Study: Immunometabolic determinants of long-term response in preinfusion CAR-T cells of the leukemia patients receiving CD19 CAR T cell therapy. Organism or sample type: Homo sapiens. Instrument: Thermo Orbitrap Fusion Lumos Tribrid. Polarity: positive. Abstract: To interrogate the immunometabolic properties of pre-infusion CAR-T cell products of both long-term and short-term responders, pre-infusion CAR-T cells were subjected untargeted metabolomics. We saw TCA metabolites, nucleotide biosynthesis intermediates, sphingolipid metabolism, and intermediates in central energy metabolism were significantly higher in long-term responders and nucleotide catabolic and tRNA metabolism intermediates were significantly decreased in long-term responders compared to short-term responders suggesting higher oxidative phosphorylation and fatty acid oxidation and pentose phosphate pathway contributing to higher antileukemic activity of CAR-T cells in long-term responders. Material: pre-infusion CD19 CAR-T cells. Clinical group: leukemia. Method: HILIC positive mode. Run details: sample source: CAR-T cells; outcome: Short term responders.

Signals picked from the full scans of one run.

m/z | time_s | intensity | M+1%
190.1086 | 842 | 1.4e5 | -
178.1088 | 842 | 1.2e5 | -
256.2635 | 843 | 1.9e5 | -
346.1859 | 844 | 1.1e5 | -
113.1072 | 845 | 8.6e5 | -
344.2278 | 845 | 8.6e4 | -
229.2356 | 845 | 9.2e4 | -
99.0552 | 846 | 9.8e5 | -
140.0818 | 846 | 6.4e5 | -
163.0978 | 846 | 4.2e5 | -
96.0556 | 846 | 1.4e5 | -
138.1025 | 846 | 1.2e5 | -
179.0927 | 846 | 1.0e5 | -
109.0647 | 847 | 2.2e5 | -
269.2112 | 847 | 8.7e4 | -
179.1067 | 847 | 2.0e5 | -
283.1751 | 847 | 9.4e4 | -
300.2019 | 847 | 8.6e4 | -
127.0753 | 848 | 9.0e4 | -
424.3635 | 848 | 8.8e4 | -
101.0709 | 849 | 9.0e5 | -
97.0760 | 849 | 7.8e5 | -
128.0818 | 849 | 1.3e5 | -
192.1244 | 849 | 1.1e5 | -
142.0975 | 849 | 9.6e4 | -
178.9863 | 849 | 8.8e4 | -
105.0698 | 850 | 1.5e5 | -
113.1072 | 850 | 9.4e5 | -
343.1735 | 850 | 9.8e4 | -
282.2216 | 851 | 9.8e4 | -
165.1133 | 852 | 1.4e5 | -
313.1638 | 852 | 1.0e5 | -
99.0804 | 853 | 8.7e4 | -
230.0040 | 854 | 9.1e4 | -
127.0502 | 854 | 9.9e4 | -
182.1541 | 855 | 9.7e4 | -
245.1942 | 855 | 8.9e4 | -
123.0804 | 855 | 1.1e6 | -
338.3418 | 855 | 5.7e5 | -
228.2323 | 855 | 4.5e5 | -
118.0651 | 855 | 2.9e5 | -
269.2112 | 855 | 8.8e4 | -
295.1535 | 855 | 8.6e4 | -
95.0855 | 856 | 3.5e5 | -
182.0925 | 857 | 9.4e4 | -
110.0712 | 858 | 5.2e5 | -
101.0345 | 858 | 2.1e5 | -
103.0866 | 858 | 2.0e5 | -
76.0393 | 858 | 9.4e4 | -
238.1438 | 858 | 9.4e4 | -
124.0523 | 859 | 8.0e5 | -
190.1086 | 859 | 8.9e4 | -
176.0931 | 859 | 8.9e4 | -
142.0975 | 859 | 8.8e4 | -
346.1859 | 861 | 1.0e5 | -
161.0821 | 861 | 1.0e5 | -
179.0929 | 861 | 1.0e5 | -
131.1178 | 862 | 7.3e5 | -
178.9863 | 862 | 9.2e4 | -
367.2110 | 862 | 9.9e4 | -
404.2280 | 862 | 9.7e4 | -
245.1942 | 863 | 9.4e4 | -
300.2019 | 864 | 9.3e4 | -
344.2278 | 864 | 9.0e4 | -
101.0790 | 864 | 8.9e4 | -
211.1328 | 864 | 1.4e5 | -
235.1329 | 865 | 9.8e4 | -
113.0345 | 865 | 8.6e4 | -
114.0913 | 865 | 6.5e5 | -
107.0855 | 866 | 2.0e5 | -
381.1892 | 866 | 8.8e4 | -
184.2061 | 867 | 8.6e4 | -
113.1072 | 867 | 1.0e6 | -
610.1839 | 867 | 2.8e5 | -
178.2857 | 867 | 1.9e5 | -
150.0914 | 867 | 1.5e5 | -
216.1234 | 867 | 1.1e5 | -
135.0665 | 868 | 1.0e5 | -
120.0556 | 868 | 1.0e5 | -
79.0416 | 868 | 9.0e4 | -
147.1168 | 869 | 9.5e4 | -
285.1697 | 870 | 8.8e4 | -
140.0818 | 871 | 5.8e5 | -
138.1025 | 871 | 1.5e5 | -
119.0815 | 871 | 1.4e5 | -
86.0794 | 871 | 1.4e5 | -
225.1486 | 871 | 9.8e4 | -
186.2118 | 875 | 1.0e5 | -
113.1072 | 875 | 9.0e5 | -
299.1487 | 875 | 8.8e4 | -
270.1700 | 877 | 9.7e4 | -
351.2165 | 877 | 8.7e4 | -
243.1346 | 878 | 9.3e4 | -
114.0913 | 878 | 6.6e5 | -
366.3001 | 878 | 9.6e4 | -
339.1797 | 878 | 9.0e4 | -
153.1135 | 879 | 2.4e5 | -
176.0931 | 879 | 2.0e5 | -
197.0007 | 879 | 1.8e5 | -
142.0975 | 879 | 9.5e4 | -
152.0819 | 879 | 9.5e4 | -
84.0556 | 879 | 8.8e4 | -
110.0712 | 880 | 6.4e5 | -
115.0753 | 880 | 2.3e5 | -
76.0393 | 880 | 1.0e5 | -
223.1694 | 880 | 8.9e4 | -
112.0756 | 880 | 9.4e4 | -
113.1072 | 881 | 8.8e5 | -
270.2427 | 881 | 9.7e4 | -
136.0868 | 883 | 2.0e5 | -
175.0978 | 884 | 9.2e4 | -
186.2311 | 885 | 8.8e4 | -
81.0447 | 885 | 1.1e6 | -
99.0552 | 885 | 1.1e6 | -
140.0818 | 885 | 6.8e5 | -
122.0713 | 885 | 6.2e5 | -
149.0822 | 885 | 2.3e5 | -
137.0821 | 885 | 2.2e5 | -
138.1025 | 885 | 2.0e5 | -
178.1088 | 885 | 1.6e5 | -
161.0822 | 885 | 1.5e5 | -
181.1085 | 885 | 1.3e5 | -
177.1133 | 885 | 1.2e5 | -
96.0681 | 885 | 1.1e5 | -
204.1242 | 885 | 1.1e5 | -
150.1027 | 885 | 1.1e5 | -
188.0929 | 885 | 1.0e5 | -
148.0870 | 885 | 1.0e5 | -
169.1700 | 887 | 8.9e4 | -
261.1599 | 887 | 8.8e4 | -
112.0869 | 889 | 4.9e5 | -
126.1025 | 889 | 4.1e5 | -
86.0838 | 889 | 2.2e5 | -
119.0815 | 889 | 2.2e5 | -
217.1196 | 889 | 1.5e5 | -
158.0924 | 889 | 1.5e5 | -
142.0975 | 889 | 1.3e5 | -
120.0556 | 889 | 1.0e5 | -
100.0505 | 889 | 1.0e5 | -
195.1227 | 890 | 1.1e6 | -
179.0928 | 890 | 1.9e5 | -
182.0813 | 890 | 9.4e4 | -
450.2697 | 892 | 8.7e4 | -
197.0007 | 893 | 2.6e5 | -
114.0913 | 893 | 6.8e5 | -
95.0491 | 893 | 1.0e5 | -
281.1746 | 894 | 8.7e4 | -
194.1175 | 895 | 1.7e5 | -
267.1956 | 895 | 9.1e4 | -
432.2594 | 895 | 8.6e4 | -
147.1167 | 896 | 8.9e4 | -
101.0709 | 896 | 9.1e5 | -
111.0916 | 896 | 4.6e5 | -
126.1025 | 896 | 3.8e5 | -
151.0975 | 896 | 3.8e5 | -
165.1134 | 896 | 2.4e5 | -
113.1072 | 897 | 8.4e5 | -
